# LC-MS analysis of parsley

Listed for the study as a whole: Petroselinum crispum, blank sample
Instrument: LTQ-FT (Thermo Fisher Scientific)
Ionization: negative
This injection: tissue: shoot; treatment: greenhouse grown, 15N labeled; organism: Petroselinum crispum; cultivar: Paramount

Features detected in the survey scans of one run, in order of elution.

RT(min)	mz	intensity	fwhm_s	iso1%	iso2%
81.99	582.3176	1.0e4	25	-	-
82.06	885.4470	1.0e4	20	-	-
82.24	559.3125	4.5e4	29	32	-
82.24	513.3069	1.2e4	29	-	-
82.36	515.1713	2.3e4	24	30	-
82.36	339.2001	2.0e4	54	21	-
82.36	311.1688	1.8e4	44	19	-
82.36	407.2653	1.1e4	34	27	23
82.63	783.4118	4.0e4	67	47	18
82.63	483.2031	1.0e4	26	31	-
82.71	693.3845	2.8e4	34	43	-
82.71	739.3897	1.0e4	38	48	-
82.80	655.3704	4.0e4	24	39	-
83.02	863.4931	6.8e4	23	51	-
83.02	449.2543	2.6e4	28	26	-
83.09	453.2254	2.4e4	34	30	-
83.09	901.4483	2.0e4	23	46	-
83.09	285.2074	1.7e4	34	-	-
83.09	469.1999	1.6e4	34	30	-
83.27	371.2226	5.3e4	25	23	-
83.27	417.2288	1.8e4	20	-	-
83.27	385.2028	1.0e4	25	-	-
83.36	370.2151	3.3e4	33	-	-
83.36	886.5327	1.1e4	18	-	-
83.43	339.2538	2.1e4	22	20	-
83.51	255.2333	5.4e4	27	18	-
83.51	452.2783	3.0e4	31	-	-
83.51	521.2619	1.2e4	31	22	-
83.57	907.5568	8.1e4	21	46	14
83.57	533.1811	3.7e4	25	37	-
83.57	553.1996	1.2e4	25	-	-
83.71	535.3119	1.7e4	31	26	-
83.78	709.3823	1.4e4	19	41	-
84.15	825.5413	6.0e4	453	-	-
84.39	373.2384	1.5e4	24	24	-
84.39	479.2915	1.4e4	28	23	-
84.68	741.4067	8.6e4	25	43	-
84.68	695.4024	7.3e4	25	38	11
84.68	731.3772	1.1e4	20	43	44
84.68	340.2046	1.0e4	34	27	-
84.95	803.5560	2.2e4	1110	-	-
84.95	541.3283	2.0e4	30	23	-
85.09	841.4591	1.9e4	30	44	-
85.25	887.4640	2.0e4	35	51	13
85.40	826.5454	2.9e4	453	-	-
85.54	841.4967	4.1e4	55	49	15
85.75	693.3852	1.3e4	20	41	-
85.75	757.4007	1.1e4	20	41	14
85.88	479.2915	4.4e4	42	26	5
85.88	875.4633	1.4e4	29	47	15
85.95	695.4026	3.0e4	33	41	13
86.01	773.4330	5.5e4	33	45	13
86.01	795.4893	2.3e4	55	47	-
86.24	561.3284	1.1e5	28	31	-
86.24	515.3227	2.5e4	28	32	-
86.24	675.4010	2.1e4	28	37	12
86.24	279.2333	1.3e4	28	19	-
86.48	681.3853	5.1e4	24	40	-
86.63	671.3645	1.9e4	29	34	-
86.63	875.4643	1.2e4	29	44	-
86.63	723.4317	1.2e4	29	43	-
86.72	521.2654	3.4e4	51	26	7
86.72	433.2360	1.1e4	42	19	-
86.80	769.4397	1.1e4	42	42	-
86.80	409.2028	1.0e4	28	32	-
86.94	630.9610	1.9e4	234	-	-
87.02	481.3071	1.3e5	36	24	5
87.02	1037.6579	7.8e4	26	50	17
87.02	540.3312	4.5e4	36	-	-
87.02	531.2988	1.6e4	42	30	34
87.02	609.3150	1.6e4	36	29	-
87.02	625.2914	1.4e4	32	33	-
87.09	723.4045	1.0e4	19	-	-
87.41	269.0822	1.5e4	31	16	-
87.48	311.1690	1.1e4	133	16	-
87.53	781.4380	1.4e4	27	48	-
87.53	561.3283	1.2e4	21	32	-
87.87	567.3436	5.6e4	33	28	5
87.87	581.3227	2.8e4	28	30	-
87.87	547.3172	1.9e4	25	26	-
87.87	563.3113	1.2e4	28	33	11
88.15	739.3901	2.1e4	26	43	25
88.63	505.3065	1.1e4	27	24	-
88.69	521.2190	2.1e4	23	35	-
88.76	721.4175	1.2e4	39	42	15
89.33	685.3793	6.2e4	29	40	9
89.58	459.2756	3.1e4	31	30	-
89.58	785.4335	2.7e4	86	-	-
89.68	763.4539	1.0e4	36	37	-
89.75	507.3220	1.2e4	48	30	-
89.85	567.3435	8.9e4	48	27	6
89.93	786.4381	1.7e4	82	34	17
90.08	380.9768	1.9e4	105	11	-
90.27	483.2733	3.1e4	180	25	-
90.34	537.3280	2.3e4	25	30	-
90.34	675.4011	2.1e4	25	35	7
90.34	593.2737	1.2e4	77	28	-
90.41	459.2753	3.0e4	30	33	-
91.12	753.4065	5.0e4	25	43	12
91.12	651.4011	2.3e4	29	34	-
91.45	769.4366	1.3e4	35	41	-
91.45	723.4320	1.2e4	27	42	-
91.96	869.4904	1.4e5	63	52	15
91.96	933.4982	1.1e4	58	57	-
92.02	685.3778	2.2e4	31	34	11
92.02	905.4667	1.2e4	62	52	54
92.09	723.4338	1.0e4	23	-	-
92.49	711.3977	5.5e4	26	41	11
92.49	665.3908	1.0e4	26	42	-
92.61	927.4954	2.7e4	49	56	17
92.72	775.5025	1.1e4	26	45	-
93.50	795.3761	1.1e4	28	48	16
93.69	873.5275	1.0e4	105	50	-
93.75	744.4889	1.2e4	755	-	-
94.13	757.4370	6.8e4	37	39	11
94.56	743.4848	2.6e4	766	-	-
95.17	403.2499	1.1e4	28	34	-
95.25	715.3832	7.8e4	52	40	41
95.25	447.2274	4.5e4	37	22	4
95.25	1405.8240	3.7e4	30	81	45
95.25	249.1865	2.3e4	41	18	-
95.25	211.1343	2.1e4	41	13	-
95.31	742.4018	1.3e4	47	-	-
95.31	809.3719	1.2e4	47	42	-
95.51	481.3071	2.0e4	35	27	-
95.91	691.4067	6.4e4	27	38	-
95.91	727.3795	2.6e4	22	43	48
95.97	663.4273	3.6e4	26	43	10
96.04	843.3390	2.0e4	21	53	-
96.04	713.4135	1.2e4	55	45	-
96.31	813.4632	1.0e4	77	50	-
96.54	1088.7956	2.0e4	17	83	50
96.54	854.4872	1.5e4	23	60	23
96.54	805.5020	1.2e4	23	34	-
96.62	871.5062	1.2e4	61	52	16
96.69	651.4006	1.3e4	39	36	-
96.69	917.5115	1.3e4	58	48	20
96.75	726.4138	1.3e4	30	29	-
96.85	843.3389	1.4e4	21	64	-
96.85	823.4848	1.1e4	26	53	-
97.05	845.4829	3.3e4	23	56	18
97.22	781.4392	1.1e4	55	48	-
97.28	799.4998	1.5e4	28	47	16
97.33	737.4127	1.5e4	28	49	-
97.52	326.2255	2.2e4	36	21	-
97.52	489.3588	1.6e4	26	28	-
97.72	845.4837	8.7e4	25	56	18
97.72	279.2333	2.0e4	281	-	-
97.72	867.4652	1.3e4	22	59	-
97.72	921.5376	1.2e4	30	63	-
97.72	883.4377	1.0e4	25	51	22
97.82	661.4213	1.6e4	43	38	-
98.37	845.4836	7.6e4	29	59	16
98.37	823.4846	2.5e4	57	55	-
98.37	777.4782	1.7e4	29	47	-
99.38	821.4696	3.8e4	23	47	15
99.38	801.5166	2.4e4	31	50	-
99.46	681.4222	9.7e4	36	43	9
99.53	717.3992	1.3e4	41	38	36
99.59	727.4279	6.6e4	37	38	11
99.59	661.4121	2.0e4	84	46	-
99.66	723.3952	1.4e4	22	44	-
100.06	739.4281	3.3e4	27	48	12
100.06	547.2713	3.2e4	18	39	-
100.13	775.4647	2.2e4	17	50	-
100.20	730.9542	1.2e4	731	-	-
100.20	599.4135	1.0e4	36	62	-
100.28	709.4822	8.6e4	63	46	21
100.28	447.2520	7.3e4	300	27	-
100.28	340.2411	4.7e4	22	24	-
100.28	785.4695	2.9e4	18	39	-
100.28	701.4660	2.8e4	33	-	-
100.37	685.4820	8.5e4	233	-	-
100.37	649.1415	3.9e4	106	-	-
100.37	997.5735	3.7e4	23	69	-
100.43	955.5029	1.4e4	14	-	-
100.50	894.9453	1.2e4	175	-	-
100.59	893.5103	5.4e4	39	46	17
100.59	847.5053	2.4e4	52	46	-
100.68	822.4781	4.5e4	27	-	-
100.68	745.4186	3.5e4	19	-	-
100.68	837.4012	2.6e4	23	37	-
100.68	771.4454	2.4e4	24	36	-
100.68	994.9402	2.3e4	268	-	-
100.68	341.1094	2.1e4	133	-	-
100.68	325.1847	1.4e4	403	-	-
100.68	770.4378	1.4e4	24	-	-
100.68	277.2176	1.1e4	31	-	-
100.68	756.4555	1.1e4	20	-	-
100.76	677.4061	6.1e4	41	51	13
100.76	799.5021	2.7e4	23	-	-
100.76	513.3069	1.1e4	39	-	-
100.89	905.5184	1.2e4	39	-	-
100.89	517.2621	9.9e3	207	-	-
100.95	771.4588	1.4e4	39	-	-
100.95	794.9495	1.3e4	268	-	-
100.95	650.1446	1.2e4	113	40	-
100.95	719.4315	1.2e4	15	-	-
100.95	757.4151	1.2e4	24	-	-
101.02	709.4826	8.4e4	120	-	-
101.08	743.4906	3.6e4	79	48	20
101.08	699.4452	1.5e4	27	41	-
101.15	271.2281	3.1e4	24	-	-
101.28	686.4852	3.3e4	232	-	-
101.28	563.1415	2.2e4	231	-	-
101.36	339.2005	1.9e4	123	22	-
101.36	761.5969	1.2e4	63	51	-
101.41	937.6108	2.3e4	52	49	-
101.41	811.4672	1.2e4	104	44	-
101.49	467.2323	1.3e4	188	-	-
101.49	191.0564	1.3e4	300	-	-
101.54	821.4696	5.4e4	13	48	18
101.59	797.4616	3.1e4	16	51	-
101.63	761.4853	4.0e4	20	-	-
101.68	409.3331	2.1e4	17	23	-
101.68	505.3751	1.7e4	229	28	-
101.75	407.2658	7.7e4	224	30	-
101.75	453.2713	6.7e4	243	33	11
101.75	519.3369	3.3e4	262	49	15
101.75	804.5047	2.6e4	99	55	19
101.75	1088.7982	1.8e4	79	87	51
101.75	477.3266	1.8e4	181	44	-
101.75	299.2594	1.5e4	54	-	-
101.75	947.5557	1.4e4	15	-	-
101.82	963.6280	2.9e4	53	51	-
101.82	463.2742	2.1e4	248	31	-
101.82	565.3424	1.1e4	229	-	-
101.82	297.2438	1.0e4	28	-	-
101.94	851.5185	1.8e4	28	55	-
102.00	823.4830	2.2e4	17	42	-
102.06	871.5201	4.0e4	16	50	-
102.06	1115.6034	2.1e4	27	58	-
102.15	725.4644	7.9e4	27	49	-
102.20	729.4451	1.1e4	19	40	-
102.27	805.4741	1.2e5	18	46	-
102.27	807.4884	6.5e4	21	42	-
102.27	797.4549	1.7e4	21	-	-
102.27	801.5163	1.6e4	28	56	-
102.32	443.2429	2.5e4	224	32	44
102.32	795.4439	2.4e4	15	-	-
102.38	573.3250	1.6e4	205	-	-
102.38	467.3736	1.4e4	63	50	-
102.45	1094.9145	1.3e4	44	-	-
102.73	847.5002	1.1e5	32	52	53
102.73	755.4596	5.2e4	23	39	-
102.73	609.2289	3.4e4	15	-	-
102.73	742.5062	3.0e4	114	-	-
102.73	745.4348	1.3e4	15	-	-
102.73	997.5787	1.2e4	23	-	-
102.84	751.5676	1.1e4	129	-	-
102.91	744.9544	2.6e4	173	-	-
102.91	761.5975	1.7e4	197	-	-
102.91	537.4898	1.3e4	53	-	-
102.98	680.9580	2.9e4	163	18	-
102.98	767.4610	1.8e4	19	56	-
103.05	687.5788	1.1e5	236	51	21
103.05	954.8606	3.4e4	205	-	-
103.05	411.3485	2.7e4	20	-	-
103.05	379.1585	1.5e4	15	-	-
103.16	679.5482	2.0e4	135	-	-
103.24	901.5100	2.0e4	25	56	-
103.30	535.3640	2.0e4	15	-	-
103.30	565.2405	1.3e4	18	38	-
103.36	351.2548	1.0e4	17	-	-
103.46	715.5931	1.9e4	233	-	-
103.58	430.9740	4.4e4	84	-	-
103.58	728.4812	2.3e4	25	-	-
103.58	809.5052	1.8e4	14	-	-
103.58	494.9701	1.3e4	53	-	-
103.58	1094.9295	1.2e4	178	-	-
103.62	679.4265	1.6e4	21	47	-
103.62	695.4191	1.4e4	47	62	-
103.62	455.3747	1.1e4	41	40	-
103.76	727.4777	4.5e4	28	-	-
103.76	807.4899	2.1e4	42	47	-
103.93	707.4168	5.2e4	38	47	-
103.93	645.4161	4.0e4	17	39	-
103.93	945.6270	3.6e4	13	107	-
103.93	615.4061	2.1e4	42	50	-
103.93	1245.8300	1.8e4	21	97	-
103.93	1254.8336	1.0e4	17	-	-
103.99	661.4116	6.8e4	42	43	13
103.99	689.4076	1.8e4	38	50	-
103.99	651.3826	1.3e4	42	50	50
103.99	947.1288	1.3e4	21	-	-
103.99	1243.8170	1.1e4	21	-	-
104.04	762.5992	1.2e4	213	-	-
104.10	944.9428	1.3e4	216	-	-
104.24	835.5227	4.3e4	22	50	-
104.32	1044.9348	1.9e4	281	-	-
104.32	844.9486	1.3e4	298	-	-
104.32	580.9642	9.9e3	313	-	-
104.41	907.5431	6.8e4	24	52	16
104.41	943.5197	6.7e4	27	53	50
104.41	1021.5357	6.3e4	27	54	19
104.41	1037.5069	5.5e4	27	55	30
104.41	971.5388	3.0e4	19	41	-
104.41	970.5380	2.6e4	19	-	-
104.41	381.3371	1.4e4	27	-	-
104.41	425.3641	1.2e4	19	-	-
104.47	1017.8565	2.5e4	150	62	28
104.52	1016.8544	1.8e4	142	-	-
104.52	600.3430	1.0e4	90	63	-
104.56	645.4159	1.8e4	18	-	-
104.77	429.2140	2.9e4	55	37	9
104.77	341.1094	1.4e4	99	-	-
104.77	704.5707	1.4e4	158	-	-
104.77	716.5946	1.1e4	208	-	-
104.85	990.8358	3.0e4	185	89	-
104.85	833.5071	2.4e4	21	54	-
104.85	481.4253	2.1e4	29	37	-
104.91	1000.8655	1.1e5	219	-	-
104.91	955.8621	2.0e4	178	37	-
104.91	649.1426	1.4e4	43	-	-
105.17	190.9287	4.6e4	25	-	-
105.17	593.1512	2.5e4	20	-	-
105.28	336.8589	5.3e4	25	-	-
105.28	703.0592	4.9e4	25	29	-
105.28	802.9847	2.3e4	25	34	-
105.28	269.0459	2.1e4	29	-	-
